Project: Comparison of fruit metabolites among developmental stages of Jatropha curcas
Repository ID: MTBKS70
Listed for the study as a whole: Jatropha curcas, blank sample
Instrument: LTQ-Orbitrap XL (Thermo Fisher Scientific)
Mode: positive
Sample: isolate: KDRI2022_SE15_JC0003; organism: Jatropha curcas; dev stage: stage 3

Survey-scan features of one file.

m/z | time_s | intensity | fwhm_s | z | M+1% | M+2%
171.035 | 12 | 3.5e5 | 68 | - | - | -
235.186 | 34 | 8.9e4 | 24 | - | - | -
415.950 | 42 | 4.8e4 | 23 | - | - | -
549.266 | 45 | 4.6e4 | 11 | - | - | -
102.013 | 47 | 3.7e5 | 51 | - | - | -
134.987 | 47 | 3.6e5 | 30 | - | - | -
415.699 | 51 | 6.9e4 | 9 | - | - | -
158.001 | 63 | 1.1e5 | 19 | - | - | -
104.009 | 66 | 4.0e4 | 55 | - | - | -
174.034 | 72 | 4.8e4 | 36 | - | - | -
416.953 | 72 | 4.3e4 | 42 | - | - | -
235.186 | 90 | 9.0e4 | 45 | 1 | 16 | -
235.174 | 90 | 8.6e4 | 16 | - | - | -
158.000 | 90 | 6.9e4 | 6 | - | - | -
121.122 | 98 | 4.4e5 | 41 | - | - | -
416.702 | 98 | 4.3e4 | 18 | - | - | -
134.987 | 101 | 3.5e5 | 65 | - | - | -
235.175 | 113 | 5.4e4 | 41 | - | - | -
178.037 | 119 | 6.5e4 | 160 | - | - | -
195.123 | 119 | 4.4e4 | 117 | - | - | -
102.013 | 125 | 3.0e5 | 26 | - | - | -
116.976 | 129 | 6.9e4 | 12 | - | - | -
158.000 | 137 | 5.7e4 | 40 | - | - | -
132.004 | 139 | 3.2e5 | 26 | - | - | -
116.976 | 139 | 7.3e4 | 132 | - | - | -
419.191 | 139 | 4.1e4 | 30 | - | - | -
143.040 | 149 | 4.5e5 | 91 | - | - | -
102.034 | 153 | 9.0e4 | 130 | - | - | -
415.950 | 153 | 4.2e4 | 30 | - | - | -
419.442 | 153 | 4.2e4 | 12 | - | - | -
185.117 | 161 | 3.7e4 | 22 | - | - | -
132.004 | 163 | 2.6e5 | 8 | - | - | -
235.186 | 163 | 9.5e4 | 84 | 1 | 15 | -
235.175 | 163 | 8.1e4 | 10 | - | - | -
269.211 | 163 | 4.6e4 | 207 | - | - | -
235.170 | 167 | 3.7e4 | 24 | - | - | -
546.612 | 169 | 3.6e4 | 34 | - | - | -
103.112 | 171 | 4.2e5 | 50 | - | - | -
412.202 | 171 | 6.1e4 | 30 | - | - | -
580.594 | 173 | 4.4e4 | 26 | - | - | -
419.191 | 175 | 4.6e4 | 18 | - | - | -
182.985 | 181 | 1.7e5 | 114 | - | - | -
175.090 | 181 | 7.3e4 | 134 | - | - | -
199.133 | 183 | 4.1e4 | 148 | - | - | -
141.091 | 185 | 3.9e4 | 42 | - | - | -
235.186 | 189 | 7.2e4 | 76 | - | - | -
558.920 | 195 | 4.9e4 | 60 | - | - | -
412.202 | 203 | 5.7e4 | 26 | - | - | -
342.300 | 205 | 3.9e4 | 57 | - | - | -
137.132 | 209 | 3.8e4 | 151 | - | - | -
102.013 | 215 | 1.7e5 | 35 | - | - | -
134.987 | 219 | 3.7e5 | 101 | - | - | -
314.269 | 219 | 4.0e4 | 147 | - | - | -
185.117 | 219 | 3.8e4 | 29 | - | - | -
127.039 | 221 | 9.0e4 | 167 | - | - | -
236.089 | 221 | 4.8e4 | 51 | - | - | -
141.091 | 223 | 3.8e4 | 25 | - | - | -
834.909 | 225 | 5.9e4 | 25 | - | - | -
266.123 | 225 | 4.8e4 | 185 | - | - | -
535.270 | 225 | 4.7e4 | 21 | - | - | -
558.585 | 227 | 5.3e4 | 25 | - | - | -
235.185 | 229 | 7.9e4 | 66 | - | - | -
121.124 | 229 | 3.9e4 | 13 | - | - | -
104.115 | 232 | 5.2e4 | 99 | - | - | -
1146.754 | 236 | 1.1e5 | 191 | - | - | -
145.050 | 236 | 9.7e4 | 85 | - | - | -
415.699 | 238 | 6.3e4 | 23 | - | - | -
141.091 | 240 | 4.0e4 | 10 | - | - | -
181.011 | 242 | 5.4e4 | 70 | - | - | -
175.036 | 242 | 4.1e4 | 151 | - | - | -
185.117 | 244 | 4.1e4 | 37 | - | - | -
436.342 | 246 | 1.0e5 | 145 | - | - | -
132.004 | 248 | 2.0e5 | 39 | - | - | -
223.058 | 248 | 9.1e4 | 72 | - | - | -
235.176 | 248 | 7.1e4 | 20 | - | - | -
194.042 | 248 | 3.9e4 | 69 | - | - | -
235.175 | 250 | 6.7e4 | 35 | - | - | -
227.164 | 250 | 5.7e4 | 47 | - | - | -
208.191 | 250 | 4.0e4 | 131 | - | - | -
269.247 | 252 | 6.3e4 | 104 | - | - | -
141.091 | 252 | 3.7e4 | 34 | - | - | -
122.126 | 254 | 1.7e5 | 114 | - | - | -
551.853 | 254 | 1.1e5 | 130 | - | - | -
250.050 | 254 | 4.2e4 | 37 | - | - | -
269.081 | 254 | 3.7e4 | 49 | - | - | -
102.013 | 256 | 1.6e5 | 27 | - | - | -
176.032 | 258 | 1.7e5 | 94 | - | - | -
195.063 | 258 | 8.7e4 | 82 | - | - | -
1147.757 | 258 | 7.8e4 | 163 | - | - | -
102.093 | 258 | 4.1e4 | 34 | - | - | -
254.009 | 258 | 3.9e4 | 43 | - | - | -
134.987 | 260 | 3.8e5 | 33 | - | - | -
204.027 | 260 | 2.3e5 | 84 | - | - | -
553.595 | 260 | 5.8e4 | 35 | - | - | -
552.355 | 262 | 5.3e4 | 31 | - | - | -
155.107 | 262 | 5.1e4 | 100 | - | - | -
241.216 | 262 | 4.7e4 | 97 | - | - | -
235.169 | 262 | 4.1e4 | 44 | - | - | -
171.102 | 262 | 3.7e4 | 60 | - | - | -
253.216 | 264 | 4.0e4 | 74 | - | - | -
